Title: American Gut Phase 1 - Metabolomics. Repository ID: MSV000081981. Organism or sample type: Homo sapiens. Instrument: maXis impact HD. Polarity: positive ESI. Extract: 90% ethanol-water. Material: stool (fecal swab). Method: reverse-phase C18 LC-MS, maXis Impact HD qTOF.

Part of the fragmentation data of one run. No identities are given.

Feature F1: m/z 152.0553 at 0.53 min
107.0309 : 76
107.9622 : 47
110.0287 : 54
128.9827 : 66
130.0147 : 52
135.0312 : 189
136.0089 : 76
136.0405 : 71
150.0520 : 73
150.0724 : 97
152.0567 : 1000

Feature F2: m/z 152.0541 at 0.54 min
75.0431 : 66
89.0622 : 76
100.0239 : 46
100.9886 : 49
105.0023 : 98
108.0554 : 78
110.0344 : 100
119.0111 : 66
128.0163 : 54
132.0168 : 64
134.9378 : 46
135.0271 : 152
137.0145 : 105
143.0019 : 71
146.9992 : 71
152.0550 : 1000

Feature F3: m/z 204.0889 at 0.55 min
84.0416 : 375
86.0956 : 1000
109.1035 : 625
110.0924 : 453
113.0081 : 422
115.0402 : 625
119.0840 : 516
126.0516 : 406
127.0547 : 610
130.0486 : 547
148.0520 : 625
157.1386 : 891
173.0302 : 656
176.1107 : 547
178.8544 : 438
185.0140 : 406
186.0545 : 469
202.0887 : 438

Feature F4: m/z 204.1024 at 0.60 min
84.0484 : 48
84.0804 : 52
84.9567 : 46
86.0944 : 37
97.0271 : 54
123.0646 : 39
126.0574 : 46
139.8925 : 71
145.0627 : 56
148.0670 : 54
157.9966 : 50
158.0271 : 106
158.0939 : 99
160.1030 : 61
171.0625 : 136
185.0726 : 39
186.1155 : 84
204.0996 : 1000

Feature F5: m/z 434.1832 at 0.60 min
90.0509 : 92
111.0599 : 77
161.1099 : 72
167.0516 : 75
172.0800 : 68
193.0257 : 72
198.1602 : 97
201.0660 : 101
249.0910 : 97
273.0277 : 99
281.8055 : 70
311.8427 : 87
332.1492 : 72
397.9637 : 80
418.1879 : 85
421.0629 : 70
423.1230 : 70
434.1871 : 1000

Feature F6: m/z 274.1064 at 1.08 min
86.0944 : 92
140.0680 : 85
153.0560 : 125
157.1184 : 139
198.0542 : 166
212.8742 : 81
213.0719 : 108
215.0013 : 136
226.0469 : 98
239.0345 : 105
244.0623 : 71
245.0644 : 115
245.1751 : 81
246.0658 : 115
253.0637 : 105
258.0821 : 112
259.0807 : 180
274.1028 : 1000

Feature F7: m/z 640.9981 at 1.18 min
231.8951 : 667
247.9294 : 615
255.0157 : 692
261.0052 : 564
293.0714 : 923
308.9421 : 769
377.9688 : 795
468.0556 : 615
503.6773 : 795
512.9466 : 769
530.9503 : 590
539.9846 : 692
544.4337 : 897
565.0120 : 615
582.0211 : 795
596.9879 : 1000
597.3172 : 641
640.9976 : 615

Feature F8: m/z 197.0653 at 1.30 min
75.0263 : 37
81.0313 : 46
97.9917 : 37
106.9880 : 59
134.0974 : 58
136.0245 : 39
136.0729 : 45
140.0483 : 82
141.0323 : 48
141.0444 : 56
153.0972 : 48
161.0119 : 63
164.0236 : 52
171.9681 : 72
179.1110 : 126
182.0336 : 95
195.0068 : 72
197.0646 : 1000

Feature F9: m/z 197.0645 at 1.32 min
123.0456 : 63
136.0356 : 50
140.0444 : 308
143.0099 : 77
153.1019 : 52
154.9637 : 43
156.9693 : 59
173.0225 : 68
179.0894 : 77
180.0643 : 66
197.0673 : 1000

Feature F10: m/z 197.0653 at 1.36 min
81.0325 : 155
89.0561 : 47
93.0684 : 73
102.0255 : 82
105.0715 : 129
106.0509 : 79
123.0362 : 73
140.0461 : 255
141.0237 : 94
153.1021 : 114
169.0865 : 117
173.0227 : 97
174.9791 : 56
179.0761 : 56
183.0015 : 65
192.9786 : 65
197.0678 : 1000

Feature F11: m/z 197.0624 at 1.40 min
79.0208 : 51
84.0825 : 68
111.0494 : 56
136.0964 : 51
139.0194 : 60
140.0427 : 331
142.0181 : 64
144.0456 : 66
151.0554 : 70
158.0543 : 73
166.0249 : 58
173.1032 : 60
179.0762 : 79
179.1045 : 51
187.9322 : 60
193.9847 : 53
195.0644 : 64
197.0662 : 1000

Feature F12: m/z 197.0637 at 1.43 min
86.0578 : 46
134.9483 : 41
140.0424 : 163
146.0253 : 44
158.0972 : 69
167.0786 : 52
174.1035 : 59
174.9258 : 50
174.9828 : 99
177.0333 : 59
179.9818 : 30
182.0495 : 146
190.9155 : 55
197.0663 : 1000

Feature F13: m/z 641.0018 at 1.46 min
158.0600 : 403
249.9330 : 347
295.1963 : 500
309.9541 : 278
421.8978 : 389
423.1467 : 431
435.1683 : 292
437.9843 : 236
485.5874 : 333
488.4386 : 472
548.7159 : 417
557.0092 : 403
558.7542 : 264
559.0385 : 292
582.0168 : 319
602.0195 : 1000
603.0371 : 611
620.2900 : 278

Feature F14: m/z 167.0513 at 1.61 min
84.0436 : 86
84.9609 : 1000
98.0620 : 79
102.9684 : 96
125.9856 : 426
126.0821 : 72
142.9749 : 86
143.0177 : 55
143.9975 : 282
144.1202 : 93
149.0614 : 103
157.0918 : 127
162.0122 : 158

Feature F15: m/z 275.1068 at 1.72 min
132.1038 : 86
143.0124 : 47
160.9847 : 50
174.0551 : 83
175.0985 : 68
188.0710 : 52
199.0885 : 56
202.9841 : 68
204.1129 : 92
217.1010 : 140
220.0316 : 59
229.0989 : 68
230.9594 : 47
243.1161 : 59
256.0837 : 54
257.0998 : 50
259.1179 : 151
275.1073 : 1000

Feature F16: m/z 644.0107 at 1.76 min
160.0699 : 74
223.9932 : 49
272.1097 : 59
285.9944 : 53
330.1337 : 55
356.9123 : 49
405.0432 : 49
474.0335 : 53
519.9872 : 83
545.0179 : 68
559.0127 : 97
565.7325 : 51
582.0307 : 51
598.9362 : 53
602.0413 : 133
641.0064 : 244
641.5009 : 99
644.0096 : 1000

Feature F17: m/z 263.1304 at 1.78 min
134.0647 : 44
138.9869 : 35
162.1142 : 39
188.0230 : 41
211.1012 : 34
217.0442 : 59
239.0300 : 53
241.0940 : 34
241.9754 : 53
243.0788 : 34
261.1297 : 1000
263.1335 : 206

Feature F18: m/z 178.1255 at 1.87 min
84.0807 : 869
84.9593 : 413
91.0533 : 695
104.0060 : 543
105.0704 : 782
117.0527 : 652
126.0512 : 1000
128.9517 : 608
129.0693 : 695
131.0010 : 456
133.0612 : 456
151.0759 : 630

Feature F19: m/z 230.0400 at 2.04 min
77.0377 : 91
97.0301 : 54
111.0430 : 57
116.0686 : 77
142.0519 : 94
148.0820 : 60
150.0041 : 94
171.9821 : 85
186.0915 : 51
207.9868 : 62
213.0783 : 82
230.0382 : 1000

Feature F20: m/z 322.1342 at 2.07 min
165.1082 : 143
200.0611 : 160
207.0477 : 125
210.0657 : 316
212.0535 : 160
219.0697 : 173
235.0869 : 143
241.0486 : 173
244.0840 : 138
264.0155 : 225
287.1463 : 164
293.0738 : 130
303.1343 : 1000
305.1013 : 134
305.1496 : 238
320.1416 : 485
320.1885 : 125
322.1377 : 619

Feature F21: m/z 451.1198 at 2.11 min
79.0524 : 66
131.0088 : 60
163.0493 : 47
164.8999 : 54
208.9853 : 64
218.1598 : 52
233.0248 : 49
282.9452 : 62
283.1633 : 56
287.0711 : 87
293.0424 : 58
305.9815 : 66
364.1110 : 66
401.2686 : 54
409.0726 : 54
429.1249 : 49
432.1746 : 72
451.1204 : 1000

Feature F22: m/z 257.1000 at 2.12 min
84.0489 : 62
87.0404 : 56
93.0726 : 75
149.0472 : 73
159.0816 : 81
160.0263 : 64
177.0579 : 64
185.0350 : 71
187.0325 : 66
194.0794 : 54
212.1261 : 56
226.1419 : 66
230.0334 : 56
233.0002 : 90
238.1000 : 60
239.0739 : 69
253.9911 : 81
257.0989 : 1000

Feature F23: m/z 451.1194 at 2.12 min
84.0818 : 41
163.0883 : 44
166.1235 : 55
174.9679 : 42
181.0560 : 75
199.0213 : 38
200.8714 : 57
226.0758 : 42
254.0635 : 39
281.1378 : 53
337.1494 : 44
371.1624 : 53
374.0137 : 63
393.0171 : 41
424.6931 : 57
432.1832 : 61
449.1282 : 46
451.1211 : 1000

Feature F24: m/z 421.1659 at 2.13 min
99.9841 : 42
110.0897 : 45
117.9961 : 42
133.0880 : 39
144.0062 : 45
190.1338 : 42
196.9675 : 65
242.1205 : 42
251.0230 : 39
300.0877 : 41
322.1293 : 41
350.0037 : 68
387.1647 : 45
394.9499 : 49
403.1546 : 107
404.1267 : 47
419.1605 : 61
421.1694 : 1000

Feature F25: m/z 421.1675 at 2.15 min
84.0777 : 25
148.0433 : 27
161.1101 : 28
175.0847 : 27
195.1207 : 31
212.0689 : 24
231.9935 : 26
259.1046 : 25
317.7568 : 29
327.1952 : 48
364.1885 : 32
373.0080 : 27
382.0788 : 35
388.2523 : 30
393.6953 : 28
403.1585 : 56
419.1904 : 42
421.1673 : 1000

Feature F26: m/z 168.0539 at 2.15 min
84.9585 : 428
86.9554 : 41
104.0299 : 98
111.0413 : 48
117.0412 : 61
122.0405 : 65
139.0894 : 74
139.9534 : 57
143.9919 : 72
146.0358 : 68
149.0203 : 48
152.0993 : 55
155.0414 : 59
162.0034 : 59
163.1229 : 61
168.0541 : 1000

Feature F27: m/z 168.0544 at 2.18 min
84.9593 : 204
116.9672 : 73
126.0441 : 138
126.9710 : 43
139.0502 : 217
143.9928 : 47
144.9998 : 65
148.0538 : 60
155.0426 : 122
162.0035 : 36
165.0609 : 93
168.0540 : 1000

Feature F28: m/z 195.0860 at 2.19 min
86.0620 : 37
89.0615 : 52
98.9835 : 48
111.0730 : 54
123.0402 : 70
135.0475 : 120
138.0424 : 44
138.0635 : 253
140.0245 : 44
172.9440 : 39
172.9749 : 46
177.0556 : 48
195.0855 : 1000

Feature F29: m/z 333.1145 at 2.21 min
120.0793 : 57
146.0559 : 65
157.0506 : 53
163.0537 : 54
174.1100 : 45
178.1015 : 54
190.0483 : 46
192.1137 : 49
197.1148 : 46
209.0769 : 62
230.1496 : 53
257.0370 : 45
272.1278 : 49
275.1053 : 84
289.0547 : 45
314.0970 : 48
316.1260 : 76
333.1160 : 1000

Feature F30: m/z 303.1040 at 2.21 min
83.0486 : 224
107.0688 : 230
152.0736 : 296
174.0666 : 217
175.0677 : 217
177.0876 : 191
185.0890 : 217
204.0485 : 191
204.0983 : 197
213.0196 : 224
230.1194 : 191
246.1073 : 217
247.1309 : 204
260.1002 : 197
262.0122 : 211
287.1234 : 243
301.1889 : 283
303.1019 : 1000
